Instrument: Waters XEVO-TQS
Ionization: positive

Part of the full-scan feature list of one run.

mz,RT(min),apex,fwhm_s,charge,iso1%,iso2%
533.751,8.64,1.7e7,216,-,-,-
666.113,8.68,1.6e7,142,-,-,-
753.800,8.68,1.3e7,135,-,-,-
490.035,8.70,1.7e7,217,-,-,-
665.729,8.70,1.3e7,146,-,-,-
665.601,8.73,1.3e7,110,-,-,-
149.912,8.77,1.7e7,103,-,-,-
150.040,8.77,1.5e7,107,-,-,-
577.978,8.78,1.8e7,239,-,-,-
489.907,8.78,1.7e7,215,-,-,-
710.213,8.78,1.6e7,133,-,-,-
578.170,8.80,1.8e7,194,-,-,-
622.014,8.84,1.7e7,233,-,-,-
178.778,8.85,1.8e7,108,-,-,-
622.142,8.85,1.7e7,202,-,-,-
753.992,8.96,1.4e7,139,-,-,-
621.822,8.98,1.7e7,203,-,-,-
489.779,8.98,1.5e7,152,-,-,-
709.829,9.00,1.6e7,193,-,-,-
622.334,9.00,1.4e7,143,-,-,-
446.000,9.01,1.3e7,137,-,-,-
178.970,9.03,1.8e7,117,-,-,-
178.650,9.03,1.6e7,105,-,-,-
179.226,9.03,1.3e7,91,-,-,-
179.098,9.05,1.9e7,124,-,-,-
178.842,9.05,1.8e7,110,-,-,-
179.162,9.05,1.7e7,103,-,-,-
178.714,9.08,1.8e7,104,-,-,-
179.034,9.08,1.8e7,115,-,-,-
178.906,9.08,1.8e7,122,-,-,-
178.522,9.08,1.3e7,92,-,-,-
611.453,9.17,1.7e7,18,-,-,-
611.901,9.19,1.8e7,14,-,-,-
611.389,9.19,1.5e7,15,-,-,-
612.093,9.19,1.5e7,14,-,-,-
611.773,9.23,1.8e7,17,-,-,-
609.277,9.24,1.8e7,19,-,-,-
611.325,9.24,1.7e7,14,-,-,-
611.645,9.24,1.6e7,14,-,-,-
611.261,9.24,1.6e7,15,-,-,-
611.197,9.24,1.6e7,14,-,-,-
683.715,9.26,1.3e8,96,-,-,-
684.227,9.26,1.3e8,20,-,-,-
684.291,9.26,1.2e8,20,-,-,-
684.803,9.26,1.1e8,19,-,-,-
684.547,9.26,1.1e8,22,-,-,-
685.315,9.26,9.7e7,19,-,-,-
685.571,9.26,9.4e7,18,-,-,-
685.379,9.26,9.2e7,18,-,-,-
686.403,9.26,4.4e7,21,-,-,-
687.235,9.26,2.6e7,22,-,-,-
683.139,9.26,2.4e7,14,-,-,-
687.683,9.26,2.3e7,17,-,-,-
687.747,9.26,2.2e7,14,-,-,-
688.003,9.26,1.8e7,8,-,-,-
612.029,9.26,1.7e7,16,-,-,-
388.395,9.26,1.6e7,28,-,-,-
688.131,9.26,1.4e7,7,-,-,-
683.843,9.28,1.3e8,93,-,-,-
683.971,9.28,1.3e8,75,-,-,-
683.907,9.28,1.3e8,89,-,-,-
683.651,9.28,1.3e8,97,-,-,-
683.587,9.28,1.3e8,34,-,-,-
684.035,9.28,1.3e8,22,-,-,-
683.779,9.28,1.3e8,93,-,-,-
683.395,9.28,1.3e8,21,-,-,-
684.099,9.28,1.3e8,19,-,-,-
684.163,9.28,1.3e8,18,-,-,-
684.675,9.28,1.2e8,20,-,-,-
684.483,9.28,1.2e8,20,-,-,-
683.331,9.28,1.1e8,19,-,-,-
684.355,9.28,1.1e8,21,-,-,-
684.611,9.28,1.1e8,19,-,-,-
684.931,9.28,1.1e8,19,-,-,-
684.419,9.28,1.1e8,20,-,-,-
685.059,9.28,9.8e7,17,-,-,-
685.827,9.28,9.7e7,18,-,-,-
685.123,9.28,8.9e7,18,-,-,-
685.251,9.28,8.5e7,18,-,-,-
685.187,9.28,8.2e7,20,-,-,-
686.019,9.28,7.7e7,19,-,-,-
686.083,9.28,7.7e7,19,-,-,-
686.211,9.28,5.8e7,19,-,-,-
686.723,9.28,4.3e7,20,-,-,-
686.659,9.28,4.2e7,19,-,-,-
686.851,9.28,4.1e7,20,-,-,-
687.107,9.28,3.4e7,21,-,-,-
687.171,9.28,2.9e7,18,-,-,-
687.363,9.28,2.4e7,14,-,-,-
687.491,9.28,2.0e7,15,-,-,-
687.555,9.28,2.0e7,14,-,-,-
757.577,9.30,1.3e8,25,-,-,-
683.523,9.30,1.3e8,24,-,-,-
683.459,9.30,1.3e8,23,-,-,-
684.739,9.30,1.2e8,18,-,-,-
684.867,9.30,1.1e8,19,-,-,-
684.995,9.30,1.0e8,20,-,-,-
685.635,9.30,9.5e7,20,-,-,-
685.763,9.30,9.4e7,18,-,-,-
683.267,9.30,9.2e7,17,-,-,-
